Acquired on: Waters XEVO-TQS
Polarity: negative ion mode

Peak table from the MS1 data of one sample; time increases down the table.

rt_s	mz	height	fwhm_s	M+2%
639	340.901	2.5e6	50	-
639	205.439	2.4e6	32	-
639	281.173	2.3e6	66	-
639	227.398	2.3e6	45	-
639	253.069	2.2e6	26	-
639	298.138	1.9e6	45	-
639	422.200	1.8e6	37	-
639	158.896	1.7e6	34	-
641	223.877	2.7e6	53	-
641	212.801	2.5e6	61	-
641	150.445	2.4e6	90	-
641	180.215	2.1e6	79	-
641	214.658	2.0e6	16	-
641	212.993	1.7e6	29	-
644	478.467	9.8e6	105	-
644	632.348	2.6e6	26	-
644	223.749	2.5e6	76	-
644	179.703	2.3e6	26	-
644	281.494	2.2e6	58	-
644	451.774	1.7e6	21	-
644	267.154	1.5e6	24	-
647	451.710	2.7e6	71	-
647	268.754	2.3e6	11	-
647	452.286	1.9e6	16	-
647	241.418	1.4e6	21	-
649	326.305	5.3e6	158	-
649	146.987	2.8e6	111	-
649	146.731	2.4e6	53	-
649	296.474	2.1e6	69	-
649	240.842	2.0e6	32	-
652	312.542	3.8e6	18	-
652	119.201	1.9e6	42	-
655	479.363	3.9e6	90	-
655	241.290	1.9e6	13	-
657	451.646	3.9e6	37	-
657	340.645	2.5e6	21	-
657	421.111	2.4e6	32	-
657	180.151	2.3e6	63	-
657	223.685	2.3e6	34	-
657	253.261	2.1e6	32	-
657	140.521	2.0e6	32	-
657	632.284	2.0e6	37	-
657	77.009	1.9e6	26	-
657	256.718	1.7e6	42	-
660	479.427	4.2e6	166	-
660	478.851	4.0e6	229	-
660	421.880	3.1e6	40	-
660	269.138	3.0e6	111	-
660	327.266	3.0e6	32	-
660	226.886	2.3e6	55	-
660	341.285	2.0e6	40	-
660	212.673	1.8e6	13	-
660	341.157	1.8e6	24	-
660	282.518	1.7e6	32	-
660	421.047	1.6e6	29	-
660	126.180	1.6e6	13	-
660	452.478	1.6e6	24	-
663	325.857	5.6e6	53	-
663	478.723	5.3e6	105	-
663	179.767	3.0e6	29	-
663	281.430	2.5e6	42	-
663	226.950	2.0e6	76	-
663	253.069	1.8e6	16	-
663	214.914	1.6e6	26	-
665	123.491	3.2e6	105	-
665	206.015	2.4e6	13	-
665	227.270	2.2e6	24	-
665	227.142	2.1e6	47	-
665	285.399	1.6e6	21	-
668	478.787	3.7e6	74	-
668	180.023	3.7e6	132	-
668	269.010	3.3e6	58	-
668	216.899	2.3e6	24	-
668	241.034	2.3e6	21	-
668	268.946	2.3e6	121	-
668	341.221	2.2e6	16	-
668	178.422	2.1e6	26	-
668	281.494	1.8e6	26	-
670	339.749	3.8e6	63	-
670	227.206	3.3e6	13	-
670	297.818	3.0e6	53	-
670	209.984	2.4e6	26	-
670	281.237	2.4e6	97	-
670	266.641	2.2e6	21	-
670	240.970	2.1e6	82	-
670	180.279	1.9e6	29	-
673	297.242	8.7e6	174	-
673	268.818	2.3e6	82	-
673	203.902	2.2e6	18	-
673	215.042	2.1e6	32	-
673	172.852	1.4e6	16	-
673	576.148	1.3e6	21	-
676	311.454	1.4e7	192	-
676	326.882	3.5e6	92	-
676	266.961	2.6e6	105	-
676	76.881	2.4e6	111	-
676	280.789	2.3e6	18	-
676	420.983	2.1e6	21	-
676	340.901	1.7e6	45	-
676	146.539	1.7e6	26	-
678	297.114	1.1e7	134	-
678	311.582	7.3e6	161	-
678	297.306	7.2e6	190	-
678	479.171	3.8e6	100	-
678	179.511	3.6e6	21	-
678	209.920	2.8e6	45	-
678	340.517	2.7e6	61	-
678	212.737	2.4e6	21	-
678	269.330	2.4e6	61	-
678	297.946	2.3e6	21	-
678	451.902	1.8e6	76	-
678	310.429	1.5e6	18	-
681	312.606	3.5e6	113	-
681	62.283	3.5e6	263	-
681	313.246	2.4e6	40	-
681	298.074	2.4e6	76	-
681	214.594	1.8e6	21	-
684	311.518	8.9e6	184	-
684	478.915	3.6e6	148	-
684	157.039	2.7e6	29	-
684	266.897	2.6e6	37	-
684	632.476	2.6e6	50	-
684	95.256	2.3e6	16	-
684	214.786	2.2e6	40	-
684	267.089	2.2e6	32	-
684	146.795	2.1e6	21	-
684	576.404	1.7e6	32	-
684	77.073	1.6e6	24	-
684	204.095	1.4e6	26	-
686	255.758	9.1e6	174	-
686	326.049	6.4e6	134	-
686	254.542	6.2e6	45	-
686	297.626	3.1e6	100	-
686	209.856	3.1e6	32	-
686	297.754	2.8e6	21	-
686	479.619	2.6e6	111	-
686	313.374	2.3e6	40	-
686	298.138	2.1e6	18	-
686	298.266	2.0e6	42	-
686	576.276	1.7e6	29	-
689	312.350	5.8e6	111	-
689	297.498	5.0e6	76	-
689	451.582	4.1e6	90	-
689	479.043	3.8e6	232	-
689	339.813	3.4e6	206	-
689	269.074	3.0e6	171	-
689	326.626	2.8e6	134	-
689	253.133	2.5e6	21	-
689	421.176	2.3e6	53	-
689	266.769	1.9e6	29	-
692	479.107	3.8e6	155	-
692	327.138	3.4e6	134	-
692	223.813	2.4e6	34	-
692	422.264	2.1e6	34	-
692	223.557	1.8e6	16	-
694	209.792	3.1e6	61	-
694	209.600	2.9e6	40	-
694	151.405	2.9e6	142	-
694	324.449	2.8e6	63	-
694	479.683	2.3e6	71	-
694	118.817	2.0e6	16	-
694	253.069	1.9e6	18	-
697	450.750	6.0e6	71	-
697	281.301	2.8e6	61	-
697	284.694	2.7e6	63	-
697	76.817	2.4e6	32	-
697	241.290	1.9e6	11	-
699	479.235	4.0e6	142	-
699	312.926	3.1e6	105	-
699	280.981	3.0e6	71	-
699	268.754	1.9e6	32	-
699	212.929	1.7e6	21	-
699	156.975	1.7e6	24	-
702	180.087	3.2e6	42	-
702	214.914	2.8e6	34	-
702	341.029	2.5e6	76	-
702	340.837	1.9e6	45	-
702	223.877	1.7e6	24	-
702	281.430	1.6e6	42	-
705	338.533	7.0e6	92	-
705	282.518	3.0e6	24	-
705	227.206	2.6e6	58	-
705	227.078	2.4e6	142	-
705	227.334	2.2e6	37	-
705	285.207	1.9e6	18	-
705	178.422	1.8e6	16	-
707	338.661	1.0e7	198	-
707	477.635	4.4e6	29	-
707	327.074	3.8e6	92	-
707	281.045	3.5e6	42	-
707	326.561	3.4e6	105	-
707	205.951	2.6e6	29	-
707	298.202	2.5e6	45	-
707	312.670	2.3e6	87	-
707	296.474	2.2e6	50	-
707	253.005	2.1e6	18	-
707	264.849	2.0e6	21	-
707	214.722	2.0e6	50	-
707	77.137	1.9e6	16	-
710	310.557	1.2e7	213	-
710	269.266	3.2e6	90	-
710	452.030	3.1e6	47	-
710	327.394	2.6e6	126	-
710	241.098	2.4e6	45	-
710	76.753	2.4e6	40	-
710	252.941	2.2e6	21	-
710	576.340	1.9e6	32	-
710	451.838	1.8e6	21	-
710	280.789	1.8e6	24	-
713	338.853	1.3e7	250	-
713	325.729	6.1e6	177	-
713	296.538	4.3e6	53	-
713	326.754	3.7e6	29	-
713	338.468	3.0e6	116	-
715	326.113	7.1e6	74	-
715	325.793	6.4e6	132	-
715	451.454	4.6e6	95	-
715	420.983	2.5e6	29	-
715	209.920	1.9e6	26	-
715	227.462	1.8e6	34	-
715	422.264	1.7e6	21	-
715	297.690	1.7e6	40	-
718	325.601	7.6e6	174	-
718	326.177	7.1e6	84	-
718	297.370	6.7e6	126	-
718	326.498	4.1e6	153	-
718	281.237	3.2e6	21	-
718	280.853	2.4e6	155	-
718	95.256	2.0e6	37	-
718	180.279	1.8e6	37	-
721	325.537	1.1e7	184	-
721	325.665	6.3e6	163	-
721	146.795	3.2e6	26	-
721	421.111	2.3e6	40	-
721	158.832	2.2e6	42	-
721	298.010	2.1e6	26	-
721	421.944	2.0e6	18	-
721	241.226	1.8e6	18	-
723	205.887	2.0e6	18	-
723	226.950	1.7e6	26	-
723	451.774	1.6e6	21	-
723	252.813	1.6e6	21	-
726	62.219	8.2e6	29	-
726	451.518	4.6e6	103	-
726	339.941	3.6e6	61	-
726	327.202	2.9e6	179	-
726	281.109	2.6e6	100	-
726	632.284	2.4e6	21	-
726	327.458	2.1e6	24	-
726	313.374	2.1e6	26	-
726	214.786	1.8e6	32	-
728	118.945	2.6e6	40	-
728	227.398	2.4e6	21	-
728	212.865	2.1e6	40	-
728	172.788	1.8e6	18	-
728	214.658	1.8e6	37	-
728	281.494	1.5e6	32	-
731	297.562	3.7e6	153	-
731	179.767	3.0e6	66	-
731	313.118	2.7e6	177	-
731	341.157	2.4e6	34	-
731	340.581	2.3e6	37	-
731	227.014	2.1e6	34	-
731	173.044	2.1e6	24	-
731	421.368	1.9e6	24	-
731	203.774	1.8e6	24	-
734	311.838	5.0e6	124	-
734	94.808	3.5e6	50	-
734	210.048	3.0e6	37	-
734	123.363	2.4e6	18	-
734	313.054	2.3e6	63	-
736	311.966	5.5e6	113	-
736	339.877	3.4e6	221	-
736	340.261	3.3e6	221	-
736	479.555	2.9e6	150	-
736	326.690	2.7e6	200	-
736	312.734	2.5e6	53	-
736	421.240	2.3e6	21	-
736	284.758	2.3e6	61	-
736	420.983	2.2e6	16	-
736	340.709	2.2e6	21	-
736	214.914	2.1e6	26	-
736	179.639	1.6e6	16	-
739	150.445	3.3e6	47	-
739	313.182	3.3e6	142	-
739	326.946	3.3e6	47	-
739	266.897	2.6e6	53	-
739	172.980	2.6e6	26	-
739	147.115	2.5e6	166	-
739	312.606	2.4e6	53	-
739	341.285	1.9e6	16	-
742	253.133	3.1e6	79	-
742	269.138	2.9e6	45	-
742	421.047	2.4e6	34	-
742	203.838	2.1e6	34	-
742	420.791	2.0e6	37	-
744	61.451	2.9e6	161	-
744	327.330	2.6e6	21	-
744	146.475	2.6e6	21	-
744	240.906	2.5e6	50	-
744	268.754	2.0e6	21	-
744	298.266	1.9e6	16	-
747	312.862	3.6e6	76	-
747	146.795	3.1e6	45	-
747	280.917	2.9e6	21	-
747	147.051	2.9e6	148	-
747	268.818	2.4e6	84	-
747	226.822	1.8e6	29	-
749	340.133	3.9e6	221	-
749	156.975	2.8e6	29	-
749	341.349	2.3e6	45	-
749	241.034	2.0e6	24	-
752	312.990	2.0e6	58	-
752	206.015	1.9e6	24	-
752	226.950	1.8e6	13	-
755	179.831	2.8e6	53	-
755	178.422	2.6e6	63	-
755	157.039	2.3e6	29	-
755	281.173	2.3e6	32	-
755	227.398	1.6e6	13	-
757	281.109	3.7e6	26	-
757	256.655	2.6e6	140	-
757	241.162	2.2e6	16	-
760	340.453	3.3e6	145	-
760	340.325	3.0e6	163	-
760	365.099	2.9e6	42	-
760	158.960	2.2e6	34	-
760	213.121	1.8e6	21	-
763	336.868	2.3e6	55	-
763	266.769	2.1e6	76	-
763	203.710	2.0e6	16	-
763	479.619	2.0e6	55	-
763	179.639	2.0e6	37	-
763	282.518	1.8e6	29	-
763	95.192	1.7e6	29	-
765	284.694	3.2e6	108	-
765	281.301	2.4e6	29	-
768	223.685	3.0e6	42	-
768	280.981	2.3e6	53	-
768	312.670	2.0e6	24	-
771	223.557	4.6e6	26	-
771	340.069	4.0e6	42	-
773	146.987	3.5e6	24	-
773	214.722	2.6e6	32	-
773	221.572	2.1e6	18	-
773	212.545	2.0e6	37	-
773	158.639	2.0e6	21	-
776	312.414	4.7e6	148	-
776	146.667	3.2e6	79	-
776	180.023	2.4e6	11	-
776	180.279	1.9e6	26	-
776	124.259	1.8e6	37	-
776	156.783	1.6e6	18	-
778	296.474	2.2e6	18	-
778	280.917	2.0e6	63	-
781	312.542	3.8e6	24	-
781	281.045	3.6e6	37	-
781	479.491	3.4e6	177	-
781	281.173	2.8e6	50	-
781	337.124	2.2e6	42	-
784	365.163	2.6e6	24	-
784	146.603	2.6e6	50	-
784	180.215	2.5e6	50	-
784	146.539	2.5e6	53	-
784	223.941	2.1e6	18	-
786	174.773	3.0e6	53	-
786	298.970	2.9e6	58	-
789	341.093	2.8e6	47	-
792	340.005	3.7e6	248	-
792	297.626	2.1e6	29	-
792	281.301	2.0e6	45	-
794	150.445	3.0e6	82	-
794	268.882	2.8e6	24	-
794	157.039	2.6e6	11	-
794	223.301	2.4e6	26	-
794	297.562	2.1e6	24	-
794	252.941	2.1e6	29	-
800	268.946	2.9e6	74	-
800	341.221	2.2e6	37	-
802	147.179	2.6e6	34	-
802	215.106	2.4e6	32	-
802	169.843	2.4e6	24	-
802	180.087	2.3e6	13	-
802	280.853	2.2e6	58	-
802	218.115	2.2e6	26	-
802	216.322	1.9e6	34	-
802	280.789	1.5e6	11	-
805	298.586	2.4e6	55	-
805	327.010	2.3e6	66	-
807	203.390	2.8e6	32	-
807	212.481	2.6e6	29	-
807	201.406	2.3e6	34	-
807	178.422	2.0e6	29	-
807	337.188	2.0e6	32	-
810	141.353	3.1e6	55	-
810	179.703	2.5e6	26	-
810	252.813	2.2e6	18	-
810	174.645	2.1e6	24	-
810	326.818	2.1e6	76	-
813	179.767	2.8e6	53	-
